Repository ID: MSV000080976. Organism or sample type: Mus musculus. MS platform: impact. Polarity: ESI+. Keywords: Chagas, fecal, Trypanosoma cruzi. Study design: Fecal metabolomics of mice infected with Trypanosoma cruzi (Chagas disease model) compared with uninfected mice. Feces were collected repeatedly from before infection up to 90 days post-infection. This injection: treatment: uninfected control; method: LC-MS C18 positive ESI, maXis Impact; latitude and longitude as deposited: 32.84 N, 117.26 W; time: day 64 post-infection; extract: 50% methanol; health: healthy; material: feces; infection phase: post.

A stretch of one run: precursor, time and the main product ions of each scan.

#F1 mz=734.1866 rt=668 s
117.096	56
157.126	35
175.137	48
438.293	38
447.296	41
453.298	45
467.313	36
482.320	40
563.378	39
651.432	36
679.462	40
686.805	64
687.140	77
687.472	46
709.474	43
730.835	77
731.168	100
731.501	58

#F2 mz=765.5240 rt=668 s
99.086	5
117.096	7
409.270	6
410.261	6
438.289	6
439.281	9
447.293	6
467.310	7
468.301	8
497.325	7
505.334	5
526.347	7
563.378	5
584.384	5
621.420	6
679.463	6
737.506	5
765.524	100

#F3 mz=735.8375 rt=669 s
117.096	5
380.250	4
389.254	4
395.253	4
409.268	5
424.275	4
438.290	5
447.294	5
453.295	6
467.313	4
482.317	5
505.335	4
511.336	4
679.462	5
686.806	5
687.139	6
687.474	4
735.837	100

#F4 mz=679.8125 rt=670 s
117.096	63
157.126	32
175.137	50
186.128	25
233.179	34
313.202	25
371.242	25
380.249	47
389.254	60
409.270	55
438.290	59
447.295	100
467.312	57
496.332	42
505.336	84
525.352	32
563.378	77
621.419	73

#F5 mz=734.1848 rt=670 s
117.096	90
175.137	56
419.263	74
424.276	64
438.289	64
447.296	62
453.295	73
482.315	59
505.337	61
511.338	54
621.419	65
679.458	60
686.804	100
687.140	94
687.478	59
709.471	58
731.164	66
731.500	55

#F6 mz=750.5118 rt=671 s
117.096	4
388.246	3
389.253	4
417.267	4
438.288	4
446.288	5
447.294	5
467.311	5
475.307	4
504.328	4
505.335	4
533.349	3
562.373	3
563.376	4
621.418	4
679.463	4
737.498	4
750.512	100

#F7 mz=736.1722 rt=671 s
117.096	7
395.254	5
409.267	6
419.263	5
424.277	7
438.291	6
447.294	6
453.295	7
467.311	6
482.315	6
496.331	5
505.336	5
511.336	6
621.417	6
679.460	5
687.140	5
709.471	5
736.172	100

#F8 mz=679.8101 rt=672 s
99.086	24
115.080	25
117.096	75
157.127	28
175.137	65
233.179	37
351.228	24
380.248	43
389.253	74
409.270	61
438.291	61
447.295	100
467.311	61
496.332	48
505.336	92
525.353	28
563.378	85
621.419	71

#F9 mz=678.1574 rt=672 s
117.096	58
175.137	50
233.178	28
380.249	41
389.252	60
409.270	41
438.289	59
447.294	76
467.308	49
496.332	45
505.336	60
525.351	32
563.377	49
621.417	44
674.699	100
674.951	85
675.204	65
675.450	30

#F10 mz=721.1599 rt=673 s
117.096	5
175.136	6
402.260	5
409.270	6
431.280	6
433.278	5
447.291	6
460.305	6
467.309	5
489.323	5
491.318	5
621.417	5
665.445	4
679.458	5
701.479	11
701.813	11
702.145	7
721.159	100

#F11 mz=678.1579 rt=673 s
117.096	50
175.137	41
233.178	29
380.248	43
389.252	52
409.269	46
438.289	54
447.293	60
467.312	48
496.331	34
505.334	45
525.351	27
563.378	44
621.416	31
674.698	100
674.949	95
675.201	64
675.452	40

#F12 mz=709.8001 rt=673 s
117.096	3
467.308	2
686.802	98
687.138	100
687.472	72
687.805	33
688.141	16
688.477	6
706.151	49
706.483	77
706.820	62
707.153	26
707.479	15
707.718	7
707.827	2
707.968	11
708.151	2
708.225	4
